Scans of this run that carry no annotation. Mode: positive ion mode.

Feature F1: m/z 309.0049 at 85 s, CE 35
(174.996, 5)
(176.057, 5)
(181.137, 2)
(202.049, 14)
(203.013, 23)
(209.073, 8)
(210.203, 12)
(244.180, 16)
(245.078, 95)
(246.157, 16)
(265.953, 12)
(266.896, 32)
(280.165, 15)
(280.984, 100)
(281.949, 4)

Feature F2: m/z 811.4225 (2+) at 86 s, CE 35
(666.280, 12)
(680.237, 48)
(681.000, 17)
(722.994, 17)
(728.506, 4)
(736.411, 20)
(737.037, 100)
(737.912, 6)
(788.507, 25)
(793.616, 15)
(802.114, 6)
(995.442, 4)
(1065.419, 4)
(1066.467, 6)
(1164.594, 8)
(1165.512, 18)
(1166.528, 7)
(1222.622, 8)

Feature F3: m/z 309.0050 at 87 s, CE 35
(175.006, 4)
(176.099, 6)
(181.124, 5)
(202.003, 12)
(202.996, 25)
(209.224, 8)
(210.195, 9)
(217.019, 2)
(223.966, 3)
(238.938, 3)
(244.063, 13)
(245.074, 97)
(246.073, 16)
(265.903, 14)
(266.899, 42)
(280.243, 17)
(281.020, 100)
(282.111, 4)

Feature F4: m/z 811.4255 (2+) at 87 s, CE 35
(666.143, 10)
(666.991, 6)
(680.239, 44)
(680.961, 14)
(723.042, 16)
(728.306, 5)
(736.778, 100)
(737.450, 32)
(788.296, 16)
(789.005, 10)
(793.662, 8)
(794.344, 3)
(1066.458, 8)
(1164.475, 8)
(1165.476, 20)
(1166.497, 6)
(1222.499, 11)
(1223.628, 3)

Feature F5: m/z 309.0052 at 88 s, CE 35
(175.063, 4)
(176.079, 4)
(181.124, 3)
(202.022, 11)
(203.081, 19)
(209.068, 10)
(210.119, 10)
(244.013, 10)
(245.037, 98)
(246.087, 12)
(266.004, 12)
(267.034, 34)
(280.251, 14)
(281.011, 100)

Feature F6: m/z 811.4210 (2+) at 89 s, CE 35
(666.506, 9)
(679.986, 20)
(680.591, 40)
(681.398, 5)
(722.954, 17)
(736.786, 100)
(737.487, 32)
(788.455, 26)
(793.245, 5)
(794.040, 7)
(994.674, 4)
(1065.635, 5)
(1066.493, 8)
(1164.569, 9)
(1165.523, 18)
(1166.534, 7)
(1222.554, 9)
(1223.650, 3)

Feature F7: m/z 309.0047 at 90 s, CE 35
(175.059, 5)
(176.033, 6)
(181.129, 3)
(202.027, 11)
(203.051, 21)
(209.227, 9)
(210.208, 9)
(239.007, 2)
(244.083, 9)
(245.065, 88)
(246.158, 16)
(266.014, 14)
(266.963, 38)
(280.006, 12)
(281.043, 100)
(282.143, 3)

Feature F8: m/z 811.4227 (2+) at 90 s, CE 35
(666.175, 9)
(666.831, 3)
(680.219, 35)
(680.979, 10)
(722.764, 8)
(723.378, 3)
(728.024, 6)
(736.992, 100)
(788.512, 18)
(793.226, 3)
(793.894, 6)
(995.320, 4)
(1065.414, 3)
(1066.482, 5)
(1164.560, 6)
(1165.509, 14)
(1166.469, 4)
(1222.508, 7)

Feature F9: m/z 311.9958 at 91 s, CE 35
(177.035, 4)
(178.982, 3)
(182.155, 3)
(203.996, 17)
(206.067, 8)
(208.136, 2)
(209.123, 2)
(210.166, 5)
(211.067, 5)
(226.998, 2)
(242.042, 2)
(246.024, 55)
(247.117, 11)
(248.014, 24)
(249.166, 4)
(269.953, 46)
(283.979, 100)

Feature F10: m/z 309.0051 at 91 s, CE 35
(175.042, 6)
(176.051, 6)
(181.108, 2)
(202.025, 11)
(203.080, 17)
(209.123, 10)
(210.203, 10)
(244.194, 12)
(245.076, 93)
(246.112, 13)
(265.916, 13)
(266.922, 35)
(280.115, 11)
(281.022, 100)
(282.088, 3)

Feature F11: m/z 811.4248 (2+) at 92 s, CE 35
(666.288, 14)
(666.959, 5)
(680.231, 51)
(680.980, 16)
(722.794, 15)
(723.568, 5)
(728.000, 6)
(736.755, 100)
(737.472, 32)
(788.268, 13)
(789.022, 8)
(793.696, 10)
(1065.487, 5)
(1066.498, 7)
(1164.509, 9)
(1165.468, 19)
(1166.490, 6)
(1222.572, 9)

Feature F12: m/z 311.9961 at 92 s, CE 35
(177.141, 5)
(179.050, 3)
(204.092, 16)
(206.011, 9)
(209.067, 2)
(210.054, 4)
(211.147, 5)
(227.116, 3)
(242.008, 2)
(246.012, 58)
(247.109, 10)
(248.062, 26)
(249.062, 4)
(269.942, 54)
(284.030, 100)

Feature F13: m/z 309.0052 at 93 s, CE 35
(175.007, 6)
(176.121, 4)
(181.085, 3)
(201.967, 9)
(202.967, 20)
(209.070, 11)
(210.131, 9)
(223.996, 2)
(239.050, 2)
(244.019, 10)
(245.065, 94)
(246.051, 15)
(265.920, 15)
(266.922, 37)
(280.143, 15)
(281.048, 100)
(282.041, 5)

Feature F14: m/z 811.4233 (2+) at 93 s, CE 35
(666.353, 12)
(680.233, 47)
(681.046, 14)
(722.763, 14)
(723.526, 6)
(727.753, 4)
(736.714, 100)
(737.436, 40)
(788.308, 18)
(789.081, 12)
(793.654, 9)
(802.094, 5)
(1065.534, 5)
(1066.477, 6)
(1164.480, 6)
(1165.576, 19)
(1166.630, 5)
(1222.483, 11)

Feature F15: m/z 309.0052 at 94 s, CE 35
(175.119, 3)
(176.082, 6)
(181.169, 2)
(201.987, 12)
(203.080, 24)
(209.161, 6)
(210.178, 6)
(217.114, 2)
(243.980, 10)
(245.022, 80)
(246.123, 13)
(265.927, 13)
(266.919, 35)
(280.083, 13)
(280.999, 100)
(282.085, 4)

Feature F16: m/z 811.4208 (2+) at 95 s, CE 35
(666.184, 14)
(666.947, 3)
(680.221, 39)
(680.973, 14)
(722.897, 12)
(728.156, 6)
(736.931, 100)
(737.945, 6)
(788.495, 24)
(793.556, 8)
(794.412, 3)
(995.377, 3)
(1066.475, 7)
(1164.631, 7)
(1165.601, 11)
(1166.520, 5)
(1221.474, 3)
(1222.538, 7)

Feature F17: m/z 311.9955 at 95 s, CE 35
(177.022, 7)
(179.072, 3)
(204.002, 25)
(206.061, 12)
(208.080, 3)
(209.083, 3)
(210.157, 6)
(211.191, 6)
(227.059, 3)
(242.082, 4)
(245.980, 67)
(247.035, 16)
(248.054, 33)
(249.139, 5)
(269.080, 5)
(269.973, 52)
(283.195, 15)
(283.974, 100)

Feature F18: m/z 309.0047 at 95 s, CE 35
(175.012, 4)
(175.999, 5)
(180.973, 3)
(202.017, 10)
(203.008, 21)
(209.248, 10)
(210.110, 8)
(238.913, 3)
(244.099, 11)
(245.077, 97)
(246.155, 14)
(265.939, 11)
(266.955, 35)
(280.218, 11)
(281.069, 100)

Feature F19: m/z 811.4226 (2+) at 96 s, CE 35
(666.247, 13)
(666.936, 5)
(680.236, 47)
(681.006, 17)
(722.767, 12)
(723.563, 5)
(728.126, 6)
(736.777, 100)
(737.461, 31)
(788.528, 21)
(793.586, 8)
(802.172, 5)
(995.396, 4)
(1066.412, 7)
(1164.396, 9)
(1165.506, 19)
(1166.536, 4)
(1222.439, 8)

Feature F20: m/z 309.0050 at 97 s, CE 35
(175.025, 4)
(176.106, 5)
(180.946, 3)
(202.037, 13)
(202.996, 20)
(209.173, 8)
(210.136, 9)
(239.048, 2)
(244.147, 15)
(245.097, 93)
(246.159, 12)
(265.905, 15)
(266.932, 33)
(280.151, 13)
(281.064, 100)
(281.992, 2)

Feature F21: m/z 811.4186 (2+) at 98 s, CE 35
(666.510, 17)
(680.177, 58)
(680.842, 16)
(681.452, 6)
(722.768, 17)
(727.954, 6)
(736.764, 100)
(737.596, 40)
(788.250, 18)
(788.868, 8)
(793.692, 10)
(995.507, 6)
(1065.450, 6)
(1066.456, 9)
(1164.475, 11)
(1165.438, 22)
(1166.596, 10)
(1222.535, 8)

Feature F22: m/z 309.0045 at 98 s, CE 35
(174.980, 5)
(176.097, 4)
(181.057, 3)
(202.050, 13)
(203.025, 22)
(209.090, 10)
(210.179, 11)
(239.062, 2)
(244.163, 14)
(245.055, 88)
(246.132, 15)
(265.941, 12)
(266.930, 38)
(280.103, 10)
(281.021, 100)
(282.044, 2)

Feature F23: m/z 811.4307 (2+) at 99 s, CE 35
(666.239, 15)
(667.000, 4)
(679.899, 13)
(680.575, 50)
(723.022, 18)
(728.594, 3)
(736.792, 100)
(737.488, 29)
(788.502, 22)
(793.717, 10)
(794.441, 4)
(802.114, 5)
(995.477, 6)
(1066.478, 7)
(1164.718, 11)
(1165.512, 16)
(1166.508, 6)
(1222.471, 7)

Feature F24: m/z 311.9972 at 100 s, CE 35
(177.098, 5)
(179.036, 3)
(182.180, 3)
(203.991, 17)
(205.983, 11)
(208.182, 2)
(209.176, 3)
(210.132, 6)
(211.188, 7)
(227.050, 3)
(242.009, 2)
(246.121, 58)
(247.125, 8)
(248.053, 30)
(249.113, 3)
(270.036, 50)
(283.941, 100)

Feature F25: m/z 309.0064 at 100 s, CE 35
(175.062, 4)
(176.051, 4)
(181.009, 3)
(201.937, 10)
(202.989, 19)
(209.116, 7)
(210.100, 9)
(244.025, 12)
(245.028, 85)
(246.053, 12)
(266.001, 12)
(266.978, 33)
(280.040, 8)
(280.984, 100)

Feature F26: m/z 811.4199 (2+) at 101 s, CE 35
(666.275, 10)
(667.023, 3)
(680.201, 33)
(680.921, 12)
(722.910, 7)
(728.002, 4)
(736.943, 100)
(788.475, 13)
(793.626, 7)
(802.181, 3)
(995.452, 3)
(1065.455, 3)
(1066.413, 5)
(1164.473, 5)
(1165.551, 14)
(1166.471, 4)
(1221.585, 3)
(1222.480, 6)

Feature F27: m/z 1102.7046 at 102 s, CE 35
(339.130, 6)
(485.400, 22)
(486.257, 19)
(487.243, 6)
(607.222, 6)
(608.285, 12)
(647.232, 21)
(648.362, 29)
(665.284, 74)
(666.249, 100)
(834.554, 5)
(892.373, 13)
(893.406, 7)
(989.429, 6)
(1044.438, 26)
(1074.535, 5)
(1083.559, 7)
(1084.627, 42)

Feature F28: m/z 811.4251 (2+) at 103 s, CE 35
(666.534, 13)
(680.225, 52)
(680.909, 14)
(722.812, 17)
(723.563, 6)
(728.015, 9)
(736.725, 100)
(737.496, 32)
(788.285, 20)
(788.915, 10)
(793.619, 9)
(794.490, 5)
(1065.372, 5)
(1066.429, 9)
(1164.456, 8)
(1165.493, 21)
(1166.471, 7)
(1222.504, 8)

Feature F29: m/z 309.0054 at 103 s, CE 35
(174.964, 4)
(176.046, 6)
(181.111, 4)
(202.050, 11)
(203.056, 19)
(209.102, 9)
(210.119, 9)
(217.100, 3)
(238.030, 2)
(238.981, 2)
(244.014, 10)
(245.053, 95)
(246.147, 15)
(265.985, 15)
(266.931, 36)
(280.220, 13)
(281.056, 100)
(282.106, 5)

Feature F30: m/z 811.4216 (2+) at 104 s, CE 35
(666.316, 17)
(680.383, 58)
(681.414, 3)
(722.985, 14)
(736.349, 10)
(736.988, 100)
(737.949, 4)
(788.385, 16)
(789.088, 5)
(793.641, 8)
(802.156, 4)
(1065.432, 4)
(1066.433, 7)
(1164.468, 5)
(1165.516, 17)
(1166.517, 5)
(1221.588, 4)
(1222.550, 8)

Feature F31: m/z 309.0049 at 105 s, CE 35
(174.993, 4)
(176.046, 5)
(202.021, 11)
(203.034, 20)
(209.123, 6)
(210.156, 8)
(224.087, 2)
(244.000, 10)
(245.010, 80)
(246.033, 12)
(265.917, 13)
(267.016, 34)
(268.045, 2)
(280.888, 100)
(282.029, 5)

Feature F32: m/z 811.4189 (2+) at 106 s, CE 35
(666.256, 11)
(680.220, 47)
(680.975, 16)
(723.069, 20)
(728.467, 5)
(736.809, 100)
(737.552, 22)
(788.439, 16)
(789.392, 4)
(793.667, 8)
(802.113, 4)
(995.356, 3)
(1065.455, 4)
(1066.414, 7)
(1164.645, 10)
(1165.543, 15)
(1166.537, 6)
(1222.514, 9)

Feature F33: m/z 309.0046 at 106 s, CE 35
(174.999, 7)
(176.139, 6)
(181.077, 3)
(202.021, 12)
(203.068, 24)
(209.266, 11)
(210.152, 9)
(217.059, 2)
(238.975, 2)
(244.059, 12)
(245.070, 96)
(246.094, 12)
(266.037, 17)
(266.979, 35)
(280.206, 13)
(281.056, 100)
(282.069, 3)

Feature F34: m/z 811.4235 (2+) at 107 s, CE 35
(666.192, 12)
(666.938, 6)
(680.230, 47)
(680.872, 11)
(722.931, 17)
(727.945, 5)
(736.301, 14)
(736.979, 100)
(738.001, 5)
(788.318, 15)
(789.120, 8)
(793.728, 8)
(1066.455, 6)
(1164.648, 8)
(1165.557, 16)
(1166.510, 6)
(1221.637, 4)
(1222.547, 7)

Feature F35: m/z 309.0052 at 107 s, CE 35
(175.059, 5)
(176.134, 5)
(181.142, 2)
(201.969, 13)
(203.078, 22)
(209.087, 8)
(210.132, 9)
(216.897, 2)
(224.093, 3)
(239.130, 3)
(244.037, 9)
(245.061, 100)
(246.108, 15)
(266.031, 14)
(266.952, 37)
(280.055, 13)
(281.021, 93)
(281.975, 2)

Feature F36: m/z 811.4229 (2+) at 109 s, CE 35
(666.331, 13)
(680.392, 63)
(681.389, 4)
(722.764, 8)
(723.570, 5)
(727.935, 7)
(736.777, 100)
(737.492, 31)
(788.368, 21)
(789.247, 4)
(793.638, 5)
(802.136, 5)
(1066.465, 8)
(1164.472, 8)
(1165.500, 20)
(1166.563, 7)
(1221.453, 5)
(1222.502, 8)

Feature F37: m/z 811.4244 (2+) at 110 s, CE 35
(665.899, 3)
(666.521, 9)
(680.221, 35)
(681.029, 10)
(722.939, 11)
(728.066, 3)
(736.902, 100)
(737.987, 6)
(788.539, 14)
(793.609, 8)
(802.096, 4)
(1065.560, 4)
(1066.471, 5)
(1164.510, 6)
(1165.515, 14)
(1166.548, 5)
(1221.571, 3)
(1222.504, 6)

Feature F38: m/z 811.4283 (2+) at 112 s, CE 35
(666.171, 10)
(666.935, 5)
(680.177, 44)
(680.918, 18)
(722.744, 10)
(723.436, 4)
(736.292, 15)
(737.001, 100)
(788.276, 14)
(788.952, 10)
(793.614, 7)
(794.380, 4)
(995.422, 5)
(1066.471, 7)
(1164.494, 7)
(1165.538, 16)
(1166.530, 8)
(1222.520, 8)

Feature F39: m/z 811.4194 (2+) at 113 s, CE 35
(666.624, 12)
(679.874, 15)
(680.581, 53)
(722.839, 13)
(723.505, 3)
(728.104, 8)
(736.722, 100)
(737.435, 41)
(788.459, 24)
(793.659, 11)
(995.481, 4)
(1065.541, 5)
(1066.487, 8)
(1164.501, 8)
(1165.502, 20)
(1166.465, 6)
(1221.535, 4)
(1222.534, 9)

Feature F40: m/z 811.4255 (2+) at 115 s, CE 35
(666.529, 18)
(680.277, 52)
(681.016, 20)
(722.979, 16)
(728.112, 8)
(736.763, 100)
(737.425, 44)
(788.369, 21)
(788.997, 10)
(793.630, 9)
(794.584, 4)
(1065.578, 5)
(1066.525, 7)
(1164.417, 9)
(1165.455, 19)
(1166.486, 7)
(1221.538, 5)
(1222.511, 8)

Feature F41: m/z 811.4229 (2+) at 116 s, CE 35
(666.216, 9)
(679.762, 4)
(680.468, 44)
(722.794, 7)
(728.053, 6)
(736.930, 100)
(737.917, 8)
(788.501, 16)
(793.347, 4)
(794.073, 6)
(802.272, 4)
(1065.239, 3)
(1066.382, 6)
(1164.499, 5)
(1165.547, 17)
(1221.798, 3)
(1222.603, 6)
(1223.595, 3)

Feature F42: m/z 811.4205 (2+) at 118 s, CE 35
(666.191, 15)
(680.190, 59)
(680.967, 16)
(722.790, 14)
(723.446, 6)
(728.069, 7)
(736.776, 100)
(737.490, 30)
(788.267, 16)
(789.085, 9)
(793.263, 6)
(793.889, 5)
(1065.413, 5)
(1066.459, 8)
(1164.499, 9)
(1165.450, 20)
(1166.518, 7)
(1222.483, 9)

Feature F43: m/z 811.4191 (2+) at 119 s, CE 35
(666.140, 12)
(667.008, 4)
(680.182, 44)
(680.936, 17)
(723.039, 17)
(728.118, 5)
(736.338, 14)
(736.973, 100)
(737.900, 5)
(788.555, 29)
(793.531, 8)
(802.019, 4)
(1065.388, 3)
(1066.433, 9)
(1164.430, 8)
(1165.547, 15)
(1166.625, 6)
(1222.593, 6)

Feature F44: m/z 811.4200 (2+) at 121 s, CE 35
(666.544, 10)
(671.593, 3)
(680.234, 39)
(680.958, 18)
(722.962, 7)
(727.990, 5)
(736.942, 100)
(737.913, 4)
(788.548, 15)
(793.553, 6)
(801.933, 4)
(994.477, 3)
(1065.371, 6)
(1066.471, 6)
(1164.399, 6)
(1165.509, 16)
(1166.633, 6)
(1222.486, 8)

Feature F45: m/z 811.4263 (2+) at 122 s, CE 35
(666.255, 15)
(680.235, 50)
(680.957, 16)
(722.779, 11)
(728.220, 5)
(736.420, 27)
(737.036, 100)
(737.925, 6)
(788.336, 16)
(789.054, 9)
(793.756, 13)
(802.177, 5)
(1065.510, 6)
(1066.439, 7)
(1164.570, 7)
(1165.529, 20)
(1166.547, 6)
(1222.553, 7)

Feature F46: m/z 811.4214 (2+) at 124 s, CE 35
(666.232, 13)
(667.042, 5)
(680.266, 54)
(681.115, 19)
(722.788, 12)
(723.487, 7)
(727.858, 4)
(736.716, 100)
(737.436, 39)
(788.506, 26)
(793.649, 11)
(802.134, 5)
(1065.445, 4)
(1066.535, 8)
(1164.604, 11)
(1165.491, 22)
(1166.470, 8)
(1222.562, 8)

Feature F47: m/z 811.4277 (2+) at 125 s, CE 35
(666.206, 11)
(666.893, 5)
(679.989, 17)
(680.729, 47)
(722.815, 13)
(723.620, 5)
(736.773, 100)
(737.463, 34)
(788.306, 16)
(789.002, 8)
(793.773, 7)
(802.053, 4)
(1065.337, 5)
(1066.439, 7)
(1164.574, 10)
(1165.489, 18)
(1166.536, 6)
(1222.566, 8)

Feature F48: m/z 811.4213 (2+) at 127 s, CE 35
(666.441, 14)
(680.267, 48)
(680.948, 18)
(722.810, 11)
(723.562, 5)
(728.003, 4)
(736.781, 100)
(737.476, 33)
(788.359, 20)
(789.063, 6)
(793.686, 13)
(802.234, 5)
(1065.517, 4)
(1066.531, 8)
(1164.475, 7)
(1165.473, 19)
(1166.408, 6)
(1222.620, 9)

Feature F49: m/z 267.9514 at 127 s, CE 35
(166.157, 7)
(167.126, 5)
(168.103, 3)
(175.996, 4)
(202.027, 16)
(204.011, 33)
(224.981, 3)
(239.984, 100)

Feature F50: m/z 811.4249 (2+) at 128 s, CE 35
(666.206, 16)
(667.130, 5)
(680.215, 48)
(681.013, 17)
(722.671, 9)
(723.367, 5)
(728.096, 6)
(736.772, 100)
(737.592, 33)
(788.509, 24)
(793.983, 7)
(802.489, 6)
(1066.438, 5)
(1164.634, 10)
(1165.587, 19)
(1166.528, 5)
(1221.868, 6)
(1222.600, 5)

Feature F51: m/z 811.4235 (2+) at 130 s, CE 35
(666.270, 17)
(667.219, 5)
(680.225, 54)
(681.008, 17)
(723.009, 20)
(728.131, 6)
(736.831, 100)
(737.461, 32)
(788.547, 25)
(793.554, 13)
(994.331, 4)
(995.409, 5)
(1065.482, 3)
(1066.410, 7)
(1164.523, 6)
(1165.533, 19)
(1166.503, 6)
(1222.571, 9)

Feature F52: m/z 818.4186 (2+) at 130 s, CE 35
(472.281, 8)
(666.052, 18)
(679.983, 52)
(736.320, 48)
(737.008, 21)
(744.197, 8)
(777.765, 37)
(778.435, 14)
(786.585, 100)
(801.157, 19)
(994.341, 10)
(1065.499, 18)
(1066.596, 8)
(1164.446, 47)
(1165.478, 15)
(1221.422, 17)
(1222.537, 7)
(1358.495, 6)

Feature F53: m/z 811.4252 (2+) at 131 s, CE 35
(666.252, 11)
(667.042, 4)
(680.209, 51)
(680.965, 16)
(722.807, 15)
(727.788, 5)
(736.775, 100)
(737.462, 33)
(788.487, 26)
(793.615, 10)
(794.405, 4)
(802.198, 5)
(1065.465, 4)
(1066.451, 9)
(1164.528, 9)
(1165.499, 18)
(1166.491, 6)
(1222.569, 9)

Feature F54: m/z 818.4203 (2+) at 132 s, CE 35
(472.209, 10)
(571.238, 7)
(666.036, 14)
(680.018, 52)
(722.536, 16)
(736.514, 66)
(744.521, 15)
(777.748, 37)
(778.416, 15)
(786.587, 100)
(800.710, 13)
(801.638, 12)
(808.310, 7)
(994.352, 11)
(1065.446, 14)
(1164.500, 40)
(1165.619, 20)
(1221.470, 15)

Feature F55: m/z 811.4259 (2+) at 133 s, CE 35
(666.166, 12)
(667.031, 4)
(680.424, 49)
(722.717, 12)
(723.423, 5)
(728.530, 6)
(736.346, 12)
(736.977, 100)
(737.855, 4)
(788.548, 19)
(793.628, 8)
(801.917, 4)
(1066.515, 5)
(1164.620, 9)
(1165.580, 15)
(1166.492, 6)
(1221.638, 4)
(1222.516, 7)

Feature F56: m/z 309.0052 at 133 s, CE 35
(175.036, 5)
(175.989, 5)
(181.156, 3)
(201.960, 11)
(202.990, 21)
(209.060, 10)
(210.133, 10)
(244.015, 12)
(245.038, 90)
(246.074, 16)
(265.909, 15)
(266.936, 36)
(280.257, 13)
(281.046, 100)
(282.040, 4)

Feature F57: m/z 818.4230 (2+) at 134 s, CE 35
(665.754, 9)
(666.400, 6)
(679.971, 50)
(722.527, 14)
(736.496, 63)
(744.154, 8)
(777.833, 43)
(778.493, 13)
(786.596, 100)
(800.772, 8)
(801.505, 13)
(994.386, 11)
(1065.401, 13)
(1066.452, 8)
(1164.469, 41)
(1165.547, 17)
(1221.496, 14)
(1358.547, 8)

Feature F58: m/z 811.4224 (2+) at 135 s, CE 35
(666.180, 10)
(667.068, 6)
(680.244, 57)
(681.010, 17)
(722.990, 15)
(728.437, 4)
(736.789, 100)
(737.490, 37)
(788.446, 30)
(793.960, 13)
(802.097, 4)
(995.548, 4)
(1066.495, 7)
(1164.571, 10)
(1165.531, 25)
(1166.559, 5)
(1221.623, 7)
(1222.587, 7)

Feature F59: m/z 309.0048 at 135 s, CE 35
(175.023, 5)
(176.118, 7)
(181.034, 4)
(202.027, 11)
(203.109, 24)
(209.089, 9)
(210.129, 11)
(239.000, 2)
(244.028, 10)
(245.060, 95)
(246.047, 15)
(265.899, 11)
(266.883, 33)
(279.989, 10)
(280.992, 100)

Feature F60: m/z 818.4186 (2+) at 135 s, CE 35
(665.764, 14)
(666.401, 7)
(679.953, 66)
(687.720, 7)
(722.550, 16)
(736.521, 77)
(744.457, 15)
(778.026, 55)
(786.590, 100)
(801.071, 15)
(994.381, 12)
(1065.383, 20)
(1066.522, 8)
(1164.512, 41)
(1165.588, 22)
(1221.479, 14)
(1222.487, 11)
(1358.661, 8)

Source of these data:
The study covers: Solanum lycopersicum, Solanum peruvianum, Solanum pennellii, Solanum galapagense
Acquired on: LTQ-FT (Thermo Fisher Scientific)
Sample: cultivar: LA1777; organism: Solanum habrochaites; tissue: fruit
Project: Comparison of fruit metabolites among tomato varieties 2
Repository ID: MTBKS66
